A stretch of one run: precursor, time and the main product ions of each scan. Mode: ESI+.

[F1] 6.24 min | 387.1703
136.923 / 10%
154.934 / 13%
172.945 / 14%
190.961 / 10%
208.963 / 20%
241.069 / 9%
280.270 / 10%
300.900 / 7%
333.144 / 7%
351.165 / 16%
369.165 / 90%
370.168 / 21%
371.173 / 9%
387.171 / 100%

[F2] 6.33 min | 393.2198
119.085 / 4%
133.100 / 4%
147.118 / 5%
175.147 / 6%
189.077 / 5%
194.860 / 3%
211.086 / 8%
211.125 / 4%
220.098 / 3%
233.072 / 3%
264.116 / 5%
289.103 / 5%
351.149 / 3%
393.221 / 100%

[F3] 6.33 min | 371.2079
133.108 / 5%
152.058 / 4%
154.063 / 4%
167.069 / 4%
175.150 / 4%
207.054 / 6%
233.066 / 7%
233.113 / 6%
242.105 / 9%
263.085 / 5%
283.263 / 9%
298.185 / 4%
351.131 / 4%
371.207 / 100%

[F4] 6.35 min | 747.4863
89.062 / 4%
101.057 / 3%
133.084 / 5%
147.113 / 4%
161.131 / 4%
177.110 / 9%
285.222 / 5%
303.233 / 76%
304.233 / 12%
659.431 / 3%
681.398 / 3%
744.441 / 4%
745.470 / 5%
747.485 / 100%

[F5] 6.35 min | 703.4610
133.085 / 11%
145.086 / 3%
161.128 / 3%
177.116 / 4%
283.202 / 3%
303.231 / 100%
304.237 / 18%
305.238 / 4%
371.710 / 4%
395.172 / 4%
445.251 / 3%
509.341 / 4%
701.438 / 4%
703.456 / 91%

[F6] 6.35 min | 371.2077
127.075 / 5%
161.066 / 5%
161.130 / 11%
189.076 / 25%
190.054 / 4%
220.096 / 4%
242.107 / 16%
263.079 / 9%
268.928 / 3%
289.145 / 4%
303.228 / 11%
307.106 / 13%
351.137 / 5%
371.208 / 100%

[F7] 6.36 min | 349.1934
101.062 / 3%
167.065 / 24%
189.040 / 5%
205.155 / 3%
220.100 / 10%
221.097 / 3%
237.063 / 4%
245.081 / 4%
251.080 / 5%
263.082 / 16%
290.900 / 3%
307.105 / 7%
330.389 / 4%
349.193 / 100%

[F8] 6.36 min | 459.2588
241.196 / 7%
255.118 / 10%
259.207 / 6%
263.082 / 8%
277.129 / 15%
299.144 / 6%
303.242 / 6%
304.240 / 6%
307.109 / 9%
309.272 / 6%
321.158 / 15%
321.659 / 7%
354.144 / 5%
459.259 / 100%

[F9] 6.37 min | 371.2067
163.124 / 4%
175.151 / 4%
219.060 / 4%
233.101 / 8%
242.108 / 17%
251.081 / 4%
263.079 / 10%
283.262 / 4%
303.228 / 9%
307.118 / 4%
308.110 / 4%
351.133 / 10%
369.163 / 4%
371.207 / 100%

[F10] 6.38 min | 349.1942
145.054 / 8%
159.113 / 4%
189.042 / 4%
189.073 / 5%
207.051 / 7%
211.091 / 16%
219.052 / 8%
220.097 / 24%
225.000 / 4%
263.074 / 8%
307.105 / 11%
308.113 / 4%
330.906 / 5%
349.193 / 100%

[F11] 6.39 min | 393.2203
119.084 / 2%
173.137 / 2%
211.090 / 3%
233.104 / 3%
242.104 / 2%
255.114 / 4%
263.081 / 3%
264.086 / 2%
264.120 / 3%
289.092 / 2%
303.227 / 4%
307.106 / 2%
333.125 / 2%
393.221 / 100%

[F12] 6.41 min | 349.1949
147.118 / 4%
154.059 / 5%
173.130 / 4%
189.041 / 3%
189.078 / 5%
211.091 / 6%
220.098 / 9%
263.087 / 8%
281.090 / 4%
296.160 / 4%
303.235 / 6%
307.103 / 8%
321.171 / 3%
349.196 / 100%

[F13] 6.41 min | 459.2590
133.086 / 8%
157.089 / 3%
183.080 / 3%
220.107 / 4%
233.067 / 6%
233.108 / 4%
242.110 / 4%
259.204 / 6%
263.086 / 4%
288.993 / 3%
303.228 / 10%
330.160 / 6%
425.196 / 3%
459.261 / 100%

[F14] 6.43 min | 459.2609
161.131 / 7%
211.091 / 8%
233.105 / 6%
251.077 / 6%
263.080 / 7%
297.165 / 6%
299.147 / 7%
303.231 / 11%
307.101 / 5%
321.124 / 5%
362.364 / 5%
365.136 / 6%
437.250 / 6%
459.262 / 100%

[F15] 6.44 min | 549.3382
133.954 / 3%
273.009 / 2%
299.894 / 2%
317.937 / 2%
320.998 / 2%
368.246 / 2%
383.039 / 2%
403.223 / 2%
532.021 / 2%
536.301 / 2%
546.374 / 5%
547.323 / 3%
547.820 / 3%
549.338 / 100%

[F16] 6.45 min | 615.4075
101.061 / 5%
133.087 / 15%
161.131 / 8%
177.115 / 5%
189.112 / 8%
301.214 / 5%
303.231 / 100%
304.238 / 16%
305.233 / 8%
327.689 / 4%
465.319 / 11%
613.298 / 7%
613.392 / 7%
615.408 / 53%

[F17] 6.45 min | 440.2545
130.046 / 42%
226.869 / 39%
233.118 / 40%
241.193 / 48%
255.106 / 44%
256.113 / 40%
259.204 / 58%
299.905 / 41%
307.107 / 49%
417.754 / 39%
420.171 / 38%
433.334 / 68%
437.247 / 48%
437.751 / 100%

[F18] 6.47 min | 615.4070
89.059 / 9%
133.084 / 7%
133.108 / 7%
145.088 / 14%
221.134 / 7%
233.142 / 7%
303.229 / 100%
304.236 / 11%
330.346 / 5%
421.293 / 8%
465.323 / 13%
494.315 / 6%
509.362 / 7%
615.408 / 46%

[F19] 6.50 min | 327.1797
95.015 / 19%
167.060 / 27%
173.053 / 26%
175.148 / 19%
189.076 / 25%
198.090 / 30%
230.874 / 29%
235.845 / 23%
251.078 / 26%
263.081 / 31%
284.251 / 19%
319.268 / 25%
325.241 / 52%
327.178 / 100%

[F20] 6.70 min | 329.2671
97.064 / 29%
103.041 / 20%
123.119 / 43%
134.102 / 21%
147.114 / 21%
219.235 / 20%
237.219 / 80%
238.221 / 45%
242.117 / 23%
248.943 / 24%
257.068 / 28%
278.164 / 22%
311.261 / 100%
329.264 / 77%

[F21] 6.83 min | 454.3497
211.211 / 8%
245.217 / 8%
255.236 / 25%
269.253 / 11%
275.116 / 8%
359.248 / 12%
379.255 / 10%
410.877 / 10%
439.185 / 12%
445.251 / 8%
451.780 / 11%
452.277 / 11%
452.795 / 9%
454.352 / 100%

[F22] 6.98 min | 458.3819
283.285 / 16%
289.097 / 15%
290.134 / 26%
295.264 / 26%
308.295 / 100%
309.296 / 37%
310.300 / 22%
359.244 / 17%
360.365 / 22%
401.700 / 18%
425.221 / 16%
439.199 / 28%
456.358 / 24%
458.386 / 94%

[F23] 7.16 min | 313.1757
97.104 / 4%
187.994 / 3%
210.802 / 1%
265.049 / 2%
268.264 / 2%
272.061 / 2%
293.178 / 2%
294.159 / 2%
295.240 / 3%
296.121 / 2%
296.153 / 3%
311.092 / 3%
311.189 / 4%
313.176 / 100%

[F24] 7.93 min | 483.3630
139.071 / 2%
177.115 / 1%
298.281 / 1%
311.293 / 4%
312.308 / 3%
339.322 / 1%
355.320 / 1%
427.347 / 1%
463.386 / 1%
467.241 / 1%
468.262 / 1%
481.263 / 2%
481.351 / 39%
483.365 / 100%

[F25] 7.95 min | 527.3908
89.060 / 1%
133.084 / 1%
177.108 / 3%
295.107 / 1%
311.297 / 6%
312.298 / 1%
337.322 / 1%
507.412 / 2%
524.328 / 2%
524.835 / 1%
525.300 / 2%
525.376 / 46%
525.469 / 2%
527.391 / 100%

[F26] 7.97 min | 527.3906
239.141 / 1%
309.266 / 1%
325.308 / 1%
495.317 / 1%
503.313 / 1%
507.423 / 2%
524.342 / 1%
524.459 / 2%
524.844 / 4%
525.072 / 1%
525.316 / 2%
525.377 / 30%
525.464 / 1%
527.392 / 100%

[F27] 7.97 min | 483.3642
97.120 / 2%
113.136 / 2%
124.079 / 2%
311.029 / 2%
311.294 / 11%
325.311 / 5%
463.401 / 3%
465.404 / 2%
480.315 / 4%
480.811 / 2%
480.836 / 2%
481.276 / 3%
481.352 / 49%
483.364 / 100%

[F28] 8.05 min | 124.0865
123.093 / 12%
124.037 / 7%
124.086 / 100%

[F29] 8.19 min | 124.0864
123.091 / 12%
124.035 / 7%
124.087 / 100%
124.128 / 5%

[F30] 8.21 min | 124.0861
123.090 / 10%
123.966 / 3%
124.087 / 100%
124.224 / 2%

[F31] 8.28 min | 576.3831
111.118 / 6%
177.118 / 10%
210.121 / 6%
227.220 / 6%
254.140 / 6%
305.161 / 6%
309.284 / 11%
316.759 / 7%
341.288 / 6%
439.248 / 7%
483.005 / 7%
573.895 / 7%
574.405 / 6%
576.378 / 100%

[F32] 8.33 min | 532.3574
85.102 / 13%
107.072 / 15%
133.086 / 15%
144.077 / 13%
167.037 / 17%
339.321 / 15%
482.283 / 14%
485.752 / 14%
494.259 / 14%
515.358 / 15%
521.355 / 14%
522.367 / 13%
530.343 / 14%
532.359 / 100%

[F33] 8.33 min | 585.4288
87.081 / 2%
175.058 / 2%
177.135 / 1%
263.240 / 2%
264.269 / 2%
285.003 / 2%
301.038 / 2%
311.294 / 2%
382.848 / 2%
435.249 / 3%
582.412 / 2%
583.419 / 14%
583.837 / 2%
585.432 / 100%

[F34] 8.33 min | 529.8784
83.083 / 37%
103.075 / 26%
133.091 / 36%
139.151 / 25%
177.111 / 33%
226.944 / 26%
292.128 / 28%
312.304 / 27%
351.336 / 45%
440.124 / 28%
482.240 / 22%
509.454 / 30%
513.750 / 21%
527.386 / 100%

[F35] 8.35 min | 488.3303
111.119 / 10%
229.049 / 9%
233.101 / 9%
283.209 / 8%
311.291 / 8%
331.173 / 6%
355.836 / 7%
440.817 / 7%
454.712 / 6%
477.849 / 6%
478.338 / 12%
481.265 / 7%
486.396 / 8%
488.331 / 100%

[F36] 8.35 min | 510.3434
89.052 / 65%
121.100 / 70%
149.130 / 49%
184.889 / 63%
228.097 / 64%
235.039 / 53%
254.141 / 100%
254.167 / 64%
279.165 / 43%
334.180 / 49%
336.801 / 58%
353.340 / 47%
422.966 / 43%
441.299 / 66%

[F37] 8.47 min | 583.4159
95.085 / 1%
101.098 / 2%
175.141 / 2%
227.225 / 1%
233.179 / 1%
309.282 / 2%
311.268 / 2%
311.293 / 2%
312.300 / 2%
329.314 / 2%
339.339 / 2%
580.464 / 2%
581.389 / 4%
583.418 / 100%

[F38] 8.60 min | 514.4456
150.110 / 2%
199.188 / 2%
226.215 / 100%
227.214 / 18%
228.201 / 7%
254.247 / 10%
332.280 / 21%
333.283 / 3%
511.392 / 4%
512.404 / 4%
514.444 / 35%

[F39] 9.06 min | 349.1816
99.066 / 9%
131.081 / 4%
281.044 / 10%
331.299 / 11%
333.294 / 5%
335.107 / 6%
345.708 / 2%
349.185 / 100%

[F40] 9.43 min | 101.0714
100.088 / 16%
101.072 / 100%

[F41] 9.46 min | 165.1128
80.959 / 13%
124.087 / 41%
148.084 / 32%
165.111 / 100%

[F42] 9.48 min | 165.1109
163.907 / 28%
164.117 / 66%
165.116 / 100%

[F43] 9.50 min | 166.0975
125.080 / 40%
137.082 / 14%
149.089 / 15%
166.100 / 100%

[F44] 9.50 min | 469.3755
159.087 / 9%
226.951 / 74%
271.209 / 19%
350.196 / 66%
368.963 / 29%
402.962 / 60%
403.140 / 10%
411.340 / 49%
445.408 / 45%
467.243 / 100%
467.342 / 62%
467.376 / 59%
467.743 / 29%

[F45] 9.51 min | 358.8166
190.900 / 23%
191.130 / 56%
242.848 / 72%
356.387 / 100%

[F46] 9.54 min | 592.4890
140.982 / 3%
159.138 / 3%
303.195 / 3%
309.324 / 3%
310.310 / 7%
327.333 / 6%
328.341 / 6%
339.337 / 3%
348.247 / 3%
421.237 / 3%
454.193 / 3%
475.001 / 3%
571.415 / 3%
592.487 / 100%

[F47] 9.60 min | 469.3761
104.917 / 14%
241.068 / 17%
287.174 / 12%
288.179 / 21%
301.097 / 17%
301.887 / 12%
302.051 / 13%
391.354 / 11%
450.408 / 13%
452.286 / 11%
452.369 / 12%
453.300 / 11%
467.255 / 36%
469.378 / 100%

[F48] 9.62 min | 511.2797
101.057 / 4%
142.940 / 100%
144.902 / 5%
144.934 / 3%
160.949 / 9%
236.897 / 3%
287.176 / 7%
306.899 / 6%
376.952 / 5%
386.283 / 5%
469.377 / 16%
470.383 / 8%
509.265 / 5%
511.279 / 18%

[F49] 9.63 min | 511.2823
142.938 / 100%
144.933 / 8%
160.950 / 22%
163.148 / 3%
210.116 / 3%
262.980 / 3%
305.144 / 3%
310.307 / 3%
319.992 / 3%
381.785 / 3%
469.374 / 5%
469.965 / 2%
509.264 / 3%
511.278 / 28%

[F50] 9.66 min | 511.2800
108.094 / 5%
142.939 / 100%
143.018 / 4%
144.932 / 5%
160.946 / 28%
160.970 / 4%
218.928 / 4%
254.240 / 6%
283.176 / 4%
421.776 / 4%
465.796 / 3%
469.381 / 4%
495.996 / 3%
508.410 / 5%

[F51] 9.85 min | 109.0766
93.045 / 30%
109.077 / 100%

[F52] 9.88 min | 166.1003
124.086 / 21%
142.091 / 3%
149.080 / 14%
166.098 / 100%

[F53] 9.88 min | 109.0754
92.050 / 9%
109.076 / 100%

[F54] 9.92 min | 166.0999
81.069 / 20%
97.077 / 18%
124.086 / 86%
124.104 / 27%
125.087 / 26%
139.126 / 5%
166.100 / 100%

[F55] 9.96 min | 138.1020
84.965 / 6%
97.078 / 6%
99.913 / 1%
102.968 / 7%
138.100 / 100%

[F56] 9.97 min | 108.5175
89.952 / 20%
90.946 / 4%
94.961 / 4%
97.009 / 19%
97.982 / 19%
98.013 / 100%
99.996 / 13%
100.013 / 16%
107.011 / 18%

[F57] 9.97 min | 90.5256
78.967 / 6%
79.018 / 24%
88.023 / 100%
89.022 / 7%

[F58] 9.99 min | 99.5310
79.018 / 51%
87.003 / 31%
88.023 / 100%
88.999 / 10%
91.069 / 7%
92.946 / 4%
96.013 / 9%
97.010 / 21%
97.029 / 83%
98.027 / 6%

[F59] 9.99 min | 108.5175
87.004 / 11%
88.006 / 28%
88.021 / 26%
89.960 / 13%
90.947 / 23%
96.010 / 31%
98.014 / 100%
98.889 / 6%

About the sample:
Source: Homo sapiens
MS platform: maXis
Study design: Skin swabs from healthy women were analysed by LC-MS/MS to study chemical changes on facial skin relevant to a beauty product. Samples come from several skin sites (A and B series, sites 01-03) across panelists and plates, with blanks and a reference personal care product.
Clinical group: healthy
Extract: ethanol-water 1:1
Material: facial skin swab
Method: C18 reverse phase, ESI positive, maXis
Project: Shiseido skin samples
Repository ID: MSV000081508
